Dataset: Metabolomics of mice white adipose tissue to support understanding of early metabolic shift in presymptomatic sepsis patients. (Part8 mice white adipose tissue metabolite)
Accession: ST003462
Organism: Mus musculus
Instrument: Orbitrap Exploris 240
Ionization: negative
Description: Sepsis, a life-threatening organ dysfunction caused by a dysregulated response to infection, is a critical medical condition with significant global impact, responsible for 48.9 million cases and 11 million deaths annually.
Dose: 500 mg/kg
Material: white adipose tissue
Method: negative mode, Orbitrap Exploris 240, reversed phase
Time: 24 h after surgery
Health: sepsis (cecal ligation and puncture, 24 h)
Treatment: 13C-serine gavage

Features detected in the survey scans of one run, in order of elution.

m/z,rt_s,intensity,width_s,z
321.095,408,2.5e5,3,-
528.316,408,1.5e5,3,-
115.076,408,8.5e4,4,-
692.374,408,7.1e4,4,1
168.989,408,7.1e4,3,-
314.172,408,3.2e5,3,-
344.219,408,1.8e5,3,-
486.294,408,1.6e5,2,-
428.165,408,1.5e5,3,-
458.244,408,9.9e4,3,-
780.888,408,9.1e4,3,2
458.212,408,6.9e4,3,-
506.213,408,4.7e4,3,-
499.289,409,1.8e5,3,-
364.201,409,1.8e5,3,-
392.219,409,1.7e5,3,1
390.170,409,1.2e5,3,-
391.220,409,1.2e5,3,-
690.364,409,1.2e5,2,-
444.246,409,9.7e4,3,-
748.387,409,8.1e4,3,2
378.167,409,7.7e4,3,-
461.090,409,4.6e4,3,-
504.189,410,2.1e5,3,-
493.231,410,9.0e4,3,-
431.232,410,5.2e4,6,-
458.262,410,4.5e4,3,-
428.202,410,3.1e5,3,-
350.185,410,1.0e5,3,-
606.388,410,1.0e5,3,-
377.204,410,8.4e4,2,-
415.256,410,7.9e4,4,-
331.036,410,6.6e4,3,-
501.197,410,6.0e4,3,-
545.225,410,5.8e4,4,-
271.065,410,5.4e4,3,-
494.229,410,5.1e4,3,-
467.210,410,4.3e4,4,-
592.372,411,3.0e5,3,-
391.149,411,2.3e5,3,1
385.246,411,1.6e5,3,-
345.143,411,1.5e5,4,-
377.081,411,1.5e5,4,-
654.236,411,1.4e5,2,-
396.160,411,1.2e5,3,-
247.119,411,1.1e5,3,-
644.208,411,1.1e5,2,-
606.303,411,8.8e4,3,-
404.018,411,8.8e4,2,1
379.081,411,8.8e4,4,-
313.132,411,8.4e4,3,-
418.084,411,8.0e4,3,-
402.020,411,7.8e4,4,-
406.084,411,7.5e4,2,-
420.083,411,6.9e4,3,-
570.326,411,6.8e4,3,-
521.181,411,5.2e4,3,-
445.068,411,4.8e4,3,-
376.073,411,4.4e4,3,-
300.193,412,3.1e5,3,-
499.239,412,3.0e5,3,1
340.224,412,3.0e5,3,1
421.223,412,1.7e5,3,-
440.220,412,1.5e5,3,-
230.140,412,1.5e5,3,-
431.251,412,1.3e5,3,-
498.341,412,1.3e5,3,-
448.242,412,1.1e5,3,-
663.409,412,1.0e5,3,-
236.979,412,9.8e4,5,-
413.130,412,8.6e4,4,-
414.186,412,8.5e4,3,-
816.389,412,8.5e4,2,2
367.052,412,8.2e4,4,-
618.387,412,6.8e4,3,-
454.217,412,6.5e4,5,-
417.217,412,5.3e4,3,-
357.948,412,2.8e5,3,-
311.943,412,2.6e5,3,-
329.953,412,2.0e5,3,-
301.914,412,1.8e5,3,-
347.919,412,1.3e5,3,-
328.995,412,1.2e5,3,-
542.244,412,1.0e5,3,-
303.911,412,8.5e4,3,-
349.916,412,6.0e4,3,-
437.217,412,5.7e4,9,-
464.230,412,5.0e4,3,-
131.071,413,2.3e5,5,-
217.108,413,1.7e5,3,-
429.236,413,6.3e4,3,-
563.334,413,5.7e4,3,-
485.223,414,1.1e5,5,-
443.252,414,8.1e4,3,-
476.201,414,8.0e4,4,-
350.151,414,7.8e4,3,-
172.098,414,7.2e4,3,-
179.035,414,6.4e4,3,-
347.135,414,5.1e4,4,-
403.199,414,4.6e4,3,-
357.214,414,2.8e5,4,1
362.209,414,2.8e5,3,1
371.230,414,2.7e5,5,1
243.135,414,2.2e5,3,-
357.128,414,2.2e5,3,-
405.215,414,1.3e5,4,1
444.197,414,1.1e5,4,-
198.114,414,7.8e4,3,-
279.112,414,5.6e4,3,-
454.267,415,3.1e5,3,1
346.180,415,2.1e5,3,-
617.332,415,1.6e5,3,1
387.167,415,1.0e5,3,-
943.986,415,8.4e4,3,2
460.174,415,6.4e4,3,-
301.006,415,5.8e4,4,-
712.383,415,5.6e4,3,2
501.161,415,4.5e4,3,-
456.063,416,1.3e5,3,-
786.435,416,1.2e5,3,2
650.814,416,1.1e5,3,2
646.285,416,1.0e5,3,-
414.186,416,9.9e4,3,-
401.240,416,8.8e4,7,-
446.034,416,8.2e4,3,-
428.252,416,6.5e4,3,-
741.394,416,6.0e4,3,-
642.332,416,4.9e4,3,-
360.196,416,3.0e5,3,1
474.190,416,1.4e5,3,-
462.186,416,1.2e5,3,-
529.250,416,1.2e5,3,-
515.234,416,9.6e4,7,-
626.353,416,7.8e4,5,-
415.256,416,7.0e4,3,-
461.090,416,4.9e4,3,-
478.251,416,4.7e4,5,-
340.224,417,1.9e5,3,-
249.023,417,1.9e5,3,-
274.166,417,1.5e5,3,-
358.198,417,1.5e5,4,-
547.239,417,1.3e5,3,-
558.219,417,1.2e5,2,-
747.354,417,7.3e4,3,1
201.113,417,6.9e4,3,-
469.223,417,6.4e4,3,-
406.199,417,5.3e4,4,-
496.241,417,4.7e4,3,-
433.246,418,3.0e5,3,1
384.175,418,1.6e5,3,-
406.235,418,1.0e5,7,-
333.178,418,8.4e4,3,-
306.159,418,7.2e4,3,-
316.187,418,6.9e4,3,-
270.182,418,5.3e4,3,-
225.161,418,4.8e4,3,-
795.438,418,3.2e5,3,1
378.203,418,2.0e5,3,1
202.108,418,1.4e5,3,-
487.306,418,7.4e4,2,-
165.056,418,6.3e4,3,-
789.431,418,5.5e4,3,-
492.197,418,5.3e4,3,-
893.396,418,5.2e4,3,-
565.323,418,5.1e4,4,-
497.335,418,4.6e4,2,-
827.882,418,4.5e4,3,2
164.035,418,4.4e4,3,-
527.270,419,2.7e5,3,1
449.254,419,1.9e5,3,-
459.283,419,1.7e5,3,-
372.214,419,1.6e5,7,1
413.277,419,1.5e5,3,1
362.209,419,1.5e5,3,-
389.162,419,1.3e5,3,-
513.305,419,1.3e5,3,-
476.273,419,1.0e5,3,-
712.332,419,9.1e4,3,-
549.218,419,9.0e4,3,-
763.398,419,9.0e4,3,2
391.199,419,8.7e4,3,-
758.384,419,6.4e4,3,-
458.212,419,5.7e4,9,-
451.251,419,4.6e4,3,-
245.096,420,2.5e5,3,-
344.219,420,2.0e5,6,1
435.225,420,1.5e5,3,-
364.188,420,1.3e5,3,-
236.093,420,1.1e5,3,-
471.203,420,6.9e4,4,-
934.029,420,5.8e4,3,-
334.177,420,2.9e5,3,-
127.076,420,2.3e5,3,-
676.317,420,1.9e5,3,-
378.217,420,1.8e5,3,-
172.098,420,1.8e5,3,-
318.192,420,1.5e5,3,-
280.952,420,1.3e5,3,-
394.181,420,1.3e5,3,-
405.236,420,1.2e5,3,-
